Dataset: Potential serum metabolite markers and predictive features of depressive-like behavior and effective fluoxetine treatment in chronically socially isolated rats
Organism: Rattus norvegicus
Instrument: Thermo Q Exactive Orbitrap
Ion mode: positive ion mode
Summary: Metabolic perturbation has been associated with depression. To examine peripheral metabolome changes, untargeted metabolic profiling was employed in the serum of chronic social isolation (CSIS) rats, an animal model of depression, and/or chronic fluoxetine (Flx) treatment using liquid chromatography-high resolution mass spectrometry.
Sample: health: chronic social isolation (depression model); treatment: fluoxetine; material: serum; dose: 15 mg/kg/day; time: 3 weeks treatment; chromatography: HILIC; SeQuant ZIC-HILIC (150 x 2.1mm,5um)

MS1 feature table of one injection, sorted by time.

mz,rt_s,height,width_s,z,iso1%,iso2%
62.9865,676,1.4e6,39,-,-,-
724.3827,676,9.7e5,10,-,-,-
158.9573,676,7.0e5,23,-,-,-
82.0262,676,4.9e5,39,-,-,-
158.9708,676,4.8e5,39,-,-,-
338.9643,676,4.4e5,49,-,-,-
146.0186,676,4.4e5,39,-,-,-
656.8937,676,2.2e5,16,-,-,-
110.0198,676,2.2e5,23,-,-,-
420.8839,676,1.7e5,49,-,-,-
268.9615,676,1.6e5,45,-,-,-
488.8716,676,1.5e5,49,-,-,-
73.7333,676,1.5e5,42,-,-,-
148.9352,676,1.0e5,23,-,-,-
775.9141,680,1.6e6,16,-,-,-
881.8773,680,1.3e6,10,-,-,-
94.0619,680,1.2e6,10,-,-,-
90.9735,680,1.1e6,26,-,-,-
74.0599,680,1.0e6,16,-,-,-
131.0813,680,9.0e5,13,-,-,-
656.3958,680,8.7e5,13,-,-,-
758.3768,680,8.3e5,16,-,-,-
205.0557,680,7.7e5,10,-,-,-
160.9680,680,7.0e5,45,-,-,-
105.0470,680,5.0e5,36,-,-,-
105.0358,680,4.7e5,16,-,-,-
724.8805,680,3.7e5,16,-,-,-
90.9719,680,3.6e5,29,-,-,-
841.3677,680,3.0e5,13,-,-,-
132.9870,680,2.4e5,26,-,-,-
160.0342,680,2.2e5,20,-,-,-
176.0656,680,1.9e5,23,-,-,-
158.9725,680,1.8e5,45,-,-,-
446.9330,680,1.7e5,26,-,-,-
826.8606,680,1.6e5,29,-,-,-
133.0000,680,1.5e5,23,-,-,-
218.9196,680,1.3e5,49,-,-,-
105.0134,680,1.3e5,42,-,-,-
62.9811,680,1.2e5,26,-,-,-
141.7202,680,9.7e4,39,-,-,-
64.0182,683,1.3e6,32,-,-,-
114.0659,683,8.1e5,10,-,-,-
64.0185,683,5.5e5,52,-,-,-
105.0530,683,1.5e5,16,-,-,-
556.8588,683,1.5e5,49,-,-,-
90.9857,683,1.4e5,20,-,-,-
582.9075,683,1.3e5,39,-,-,-
600.8811,686,1.6e6,36,-,-,-
105.0387,686,1.4e6,19,-,-,-
155.0618,686,1.2e6,13,-,-,-
177.0744,686,8.2e5,13,-,-,-
771.3510,686,7.8e5,36,-,-,-
709.8703,686,6.1e5,36,-,-,-
873.3308,686,5.4e5,23,-,-,-
813.3812,686,5.2e5,16,-,-,-
779.3869,686,4.4e5,16,-,-,-
166.0854,686,4.3e5,26,-,-,-
532.8944,686,4.1e5,32,-,-,-
607.8889,686,3.9e5,36,-,-,-
610.9132,686,3.4e5,49,-,-,-
573.8950,686,3.0e5,36,-,-,-
717.8807,686,2.5e5,32,-,-,-
271.9806,686,1.6e5,45,-,-,-
226.9888,686,1.5e5,26,-,-,-
134.0072,686,1.5e5,42,-,-,-
818.8585,686,1.1e5,26,-,-,-
594.9183,686,1.1e5,39,-,-,-
433.9210,686,1.1e5,42,-,-,-
805.3449,689,1.0e6,23,-,-,-
852.8517,689,8.7e5,36,-,-,-
777.8571,689,8.3e5,32,-,-,-
811.8502,689,7.4e5,26,-,-,-
641.8823,689,6.8e5,36,-,-,-
839.3375,689,6.3e5,36,-,-,-
743.8635,689,6.1e5,23,-,-,-
635.3768,689,5.9e5,26,-,-,-
879.8374,689,5.5e5,39,-,-,-
64.0100,689,3.8e5,39,-,-,-
778.3585,689,2.7e5,26,-,-,-
814.8745,689,2.2e5,29,-,-,-
710.3715,689,1.6e5,32,-,-,-
124.7235,689,1.1e5,39,-,-,-
569.8966,689,1.1e5,23,-,-,-
624.8454,689,1.0e5,45,-,-,-
737.3578,692,8.3e5,36,-,-,-
703.3638,692,6.3e5,36,-,-,-
845.8443,692,5.1e5,26,-,-,-
64.0195,692,3.9e5,36,-,-,-
678.9002,692,3.1e5,45,-,-,-
812.3513,692,2.8e5,29,-,-,-
642.3849,692,1.2e5,26,-,-,-
231.1201,692,8.3e4,23,-,-,-
140.0680,696,1.6e6,19,-,-,-
669.3703,696,5.8e5,36,2,63,-
173.0781,696,3.8e5,32,-,-,-
601.3830,696,3.6e5,36,2,44,-
222.1136,696,1.7e5,332,-,-,-
180.0991,696,1.3e5,23,-,-,-
518.3214,696,1.2e5,19,-,-,-
690.8821,696,9.6e4,26,-,-,-
